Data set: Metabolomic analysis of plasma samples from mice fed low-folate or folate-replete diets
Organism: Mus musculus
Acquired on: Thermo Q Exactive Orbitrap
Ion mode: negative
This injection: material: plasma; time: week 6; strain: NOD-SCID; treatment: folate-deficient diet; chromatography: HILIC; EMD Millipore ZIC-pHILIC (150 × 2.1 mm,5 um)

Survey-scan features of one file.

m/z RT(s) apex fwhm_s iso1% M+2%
362.892 1069 1.6e5 20 - -
270.929 1071 1.9e5 21 - -
120.973 1071 9.0e4 19 - -
527.330 1071 8.3e4 13 - -
228.923 1072 4.5e5 20 - -
182.989 1072 3.5e5 14 - -
256.927 1072 3.3e5 22 - -
400.896 1072 2.7e5 17 - -
686.281 1072 2.2e5 17 84 -
164.978 1072 2.0e5 17 - -
950.693 1072 2.0e5 23 - -
100.002 1072 1.4e5 16 - -
454.353 1072 1.4e5 15 - -
99.006 1072 1.3e5 14 - -
343.897 1072 1.3e5 15 - -
185.977 1072 1.3e5 16 - -
244.964 1072 1.2e5 7 - -
180.927 1072 1.0e5 18 - -
277.925 1073 4.2e5 14 - -
295.406 1073 3.8e5 15 - -
171.961 1073 3.5e5 16 - -
482.872 1073 3.5e5 10 - -
237.933 1073 2.0e5 15 - -
303.910 1073 2.0e5 13 - -
522.864 1073 1.6e5 15 - -
82.973 1073 1.5e5 15 - -
103.413 1073 1.1e5 7 - -
825.398 1073 1.0e5 13 - -
100.219 1073 9.5e4 18 - -
356.905 1073 9.2e4 15 - -
297.048 1073 8.8e4 24 - -
183.984 1073 8.4e4 13 - -
824.764 1073 8.3e4 18 - -
83.726 1073 8.2e4 18 - -
295.040 1073 7.6e4 9 - -
161.952 1073 7.6e4 8 - -
970.688 1074 3.7e5 15 - -
296.920 1074 3.0e5 7 - -
190.955 1074 2.9e5 20 - -
294.891 1074 2.2e5 18 - -
613.302 1074 2.2e5 17 - -
560.318 1074 2.0e5 10 88 -
666.283 1074 2.0e5 17 74 -
91.638 1074 1.3e5 13 - -
378.887 1074 9.6e4 20 - -
79.865 1074 8.0e4 18 - -
124.041 1074 6.9e4 301 - -
116.963 1074 5.9e4 12 - -
134.973 1075 3.6e5 18 - -
772.250 1075 3.3e5 14 - -
480.854 1075 3.1e5 13 - -
91.640 1075 2.7e5 14 - -
633.298 1075 2.7e5 10 47 -
719.266 1075 2.6e5 15 109 -
845.229 1075 2.4e5 15 - -
792.246 1075 2.3e5 14 71 -
873.383 1075 2.1e5 28 - -
825.231 1075 1.9e5 17 - -
402.885 1075 1.5e5 18 - -
389.878 1075 1.5e5 15 - -
102.990 1075 1.2e5 18 - -
266.930 1075 1.2e5 30 - -
468.856 1075 1.1e5 17 - -
168.962 1075 9.9e4 22 - -
124.002 1075 9.0e4 23 - -
188.870 1075 8.5e4 24 - -
73.978 1075 7.1e4 18 - -
76.200 1075 7.1e4 16 - -
802.742 1076 3.6e5 18 - -
188.931 1076 3.2e5 12 - -
739.262 1076 3.1e5 9 59 -
789.408 1076 2.8e5 16 - -
122.963 1076 2.5e5 12 - -
983.677 1076 1.6e5 13 - -
79.865 1076 1.4e5 14 - -
692.786 1076 1.4e5 8 - -
306.922 1076 1.3e5 22 - -
162.972 1076 1.3e5 14 - -
384.877 1076 1.1e5 17 - -
162.938 1076 1.0e5 8 - -
838.063 1077 2.9e5 21 - -
334.881 1077 2.3e5 15 - -
156.955 1077 1.7e5 17 - -
315.403 1077 1.7e5 10 - -
122.931 1077 1.1e5 23 - -
103.414 1077 1.1e5 8 - -
73.728 1077 9.9e4 14 - -
162.966 1079 3.8e5 22 - -
124.972 1079 3.2e5 21 - -
754.087 1079 2.6e5 29 - -
122.973 1079 2.4e5 18 - -
580.314 1079 1.5e5 13 - -
228.839 1079 1.4e5 20 - -
229.022 1079 1.4e5 6 - -
100.987 1079 1.2e5 14 - -
754.421 1079 1.2e5 10 - -
101.989 1079 9.9e4 22 - -
683.444 1080 1.5e5 27 - -
222.915 1080 8.3e4 10 - -
257.922 1080 6.2e4 8 - -
